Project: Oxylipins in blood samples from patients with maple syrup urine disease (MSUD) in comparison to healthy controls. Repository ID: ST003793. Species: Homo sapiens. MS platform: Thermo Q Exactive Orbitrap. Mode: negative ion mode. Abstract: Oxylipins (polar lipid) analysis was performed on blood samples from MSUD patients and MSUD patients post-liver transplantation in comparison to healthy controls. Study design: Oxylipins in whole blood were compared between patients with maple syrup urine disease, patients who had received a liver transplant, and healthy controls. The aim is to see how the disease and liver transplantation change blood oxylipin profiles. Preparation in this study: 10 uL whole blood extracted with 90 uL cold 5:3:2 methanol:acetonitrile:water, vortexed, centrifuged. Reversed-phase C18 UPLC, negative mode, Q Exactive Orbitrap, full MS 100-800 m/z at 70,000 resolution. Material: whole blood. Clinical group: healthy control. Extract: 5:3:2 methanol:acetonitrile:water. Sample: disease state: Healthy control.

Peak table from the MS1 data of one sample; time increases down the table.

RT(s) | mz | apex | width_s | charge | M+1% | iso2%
83 | 254.067 | 1.0e5 | 4 | - | - | -
83 | 156.085 | 9.6e4 | 39 | - | - | -
84 | 236.140 | 1.4e5 | 58 | - | - | -
84 | 164.926 | 3.8e5 | 160 | - | - | -
84 | 248.140 | 1.0e5 | 40 | - | - | -
85 | 370.886 | 1.2e5 | 39 | - | - | -
85 | 604.906 | 3.2e5 | 54 | - | - | -
85 | 767.297 | 2.3e5 | 10 | - | - | -
85 | 439.130 | 1.1e5 | 6 | - | - | -
86 | 304.914 | 1.1e5 | 44 | - | - | -
86 | 250.120 | 1.0e5 | 25 | - | - | -
86 | 506.218 | 8.9e4 | 10 | - | - | -
86 | 418.166 | 2.9e5 | 13 | 1 | 23 | -
86 | 164.947 | 1.6e5 | 50 | - | - | -
86 | 203.001 | 4.1e5 | 6 | - | - | -
86 | 464.187 | 1.3e5 | 4 | - | - | -
87 | 560.160 | 1.0e5 | 4 | - | - | -
87 | 127.086 | 7.4e5 | 56 | - | - | -
87 | 183.113 | 1.5e5 | 52 | - | - | -
87 | 146.024 | 1.8e5 | 6 | - | - | -
89 | 446.160 | 2.3e5 | 12 | - | - | -
89 | 472.176 | 2.0e5 | 13 | - | - | -
89 | 490.187 | 2.0e5 | 10 | - | - | -
89 | 166.923 | 1.3e5 | 70 | - | - | -
89 | 231.088 | 9.2e4 | 26 | - | - | -
90 | 550.244 | 2.1e5 | 5 | - | - | -
90 | 361.104 | 1.5e5 | 10 | - | - | -
90 | 265.085 | 1.3e5 | 5 | - | - | -
90 | 195.063 | 2.0e5 | 6 | - | - | -
90 | 478.187 | 5.2e5 | 17 | - | - | -
91 | 320.872 | 1.4e5 | 48 | - | - | -
91 | 463.944 | 9.9e4 | 22 | - | - | -
91 | 227.128 | 9.7e4 | 5 | - | - | -
91 | 172.097 | 1.6e5 | 14 | - | - | -
91 | 464.209 | 1.4e5 | 2 | - | - | -
91 | 322.130 | 8.9e4 | 5 | - | - | -
92 | 548.229 | 1.2e5 | 18 | - | - | -
92 | 163.087 | 2.2e5 | 60 | - | - | -
92 | 184.097 | 2.0e5 | 19 | - | - | -
92 | 321.870 | 1.9e5 | 47 | - | - | -
92 | 215.103 | 9.9e4 | 42 | - | - | -
92 | 180.912 | 2.1e5 | 57 | - | - | -
93 | 312.122 | 2.2e5 | 3 | - | - | -
93 | 432.181 | 2.4e5 | 6 | - | - | -
93 | 519.221 | 1.6e5 | 5 | - | - | -
93 | 316.167 | 1.1e5 | 5 | - | - | -
94 | 484.174 | 5.5e5 | 5 | 1 | 18 | -
94 | 560.158 | 1.8e5 | 5 | - | - | -
94 | 533.237 | 9.4e4 | 20 | - | - | -
94 | 221.104 | 2.3e5 | 31 | - | - | -
94 | 479.190 | 1.3e5 | 15 | - | - | -
94 | 199.072 | 1.3e5 | 33 | - | - | -
94 | 223.120 | 1.0e5 | 27 | - | - | -
94 | 249.136 | 9.9e4 | 45 | - | - | -
94 | 165.066 | 5.1e5 | 60 | - | - | -
94 | 141.066 | 4.3e5 | 59 | - | - | -
94 | 176.082 | 3.7e5 | 62 | - | - | -
94 | 190.098 | 3.2e5 | 62 | - | - | -
94 | 208.109 | 3.1e5 | 60 | - | - | -
94 | 181.097 | 2.7e5 | 60 | - | - | -
94 | 179.082 | 2.6e5 | 58 | - | - | -
94 | 129.066 | 2.3e5 | 38 | - | - | -
94 | 196.109 | 2.1e5 | 59 | - | - | -
94 | 107.049 | 1.9e5 | 6 | - | - | -
94 | 202.098 | 1.6e5 | 39 | - | - | -
94 | 128.070 | 1.2e5 | 49 | - | - | -
94 | 154.050 | 1.1e5 | 44 | - | - | -
94 | 234.125 | 1.0e5 | 43 | - | - | -
94 | 242.115 | 9.8e4 | 39 | - | - | -
94 | 167.056 | 9.6e4 | 24 | - | - | -
94 | 167.045 | 9.2e4 | 18 | - | - | -
94 | 170.056 | 9.2e4 | 23 | - | - | -
95 | 464.187 | 2.7e5 | 4 | - | - | -
95 | 111.055 | 2.7e5 | 60 | - | - | -
95 | 132.065 | 1.3e5 | 40 | - | - | -
95 | 193.098 | 1.3e5 | 55 | - | - | -
95 | 504.203 | 2.6e5 | 8 | 1 | 30 | -
95 | 132.922 | 2.1e5 | 274 | - | - | -
95 | 170.093 | 1.7e5 | 57 | - | - | -
95 | 185.092 | 1.6e5 | 56 | - | - | -
95 | 464.201 | 1.2e5 | 4 | - | - | -
95 | 211.108 | 9.7e4 | 40 | - | - | -
95 | 248.900 | 9.1e4 | 11 | - | - | -
95 | 216.124 | 8.9e4 | 7 | - | - | -
95 | 188.006 | 8.9e4 | 4 | - | - | -
95 | 143.045 | 3.9e5 | 60 | - | - | -
95 | 207.011 | 3.0e5 | 6 | - | - | -
95 | 226.918 | 1.0e5 | 44 | - | - | -
96 | 497.335 | 1.5e5 | 3 | - | - | -
97 | 204.114 | 1.4e5 | 61 | - | - | -
97 | 240.099 | 1.1e5 | 31 | - | - | -
97 | 277.131 | 9.6e4 | 30 | - | - | -
97 | 153.102 | 4.4e5 | 57 | - | - | -
97 | 169.097 | 2.9e5 | 57 | - | - | -
97 | 143.081 | 2.3e5 | 59 | - | - | -
97 | 147.920 | 1.5e5 | 127 | - | - | -
97 | 204.077 | 1.1e5 | 31 | - | - | -
97 | 108.055 | 1.1e5 | 28 | - | - | -
98 | 149.071 | 5.3e5 | 61 | - | - | -
98 | 224.104 | 2.1e5 | 36 | - | - | -
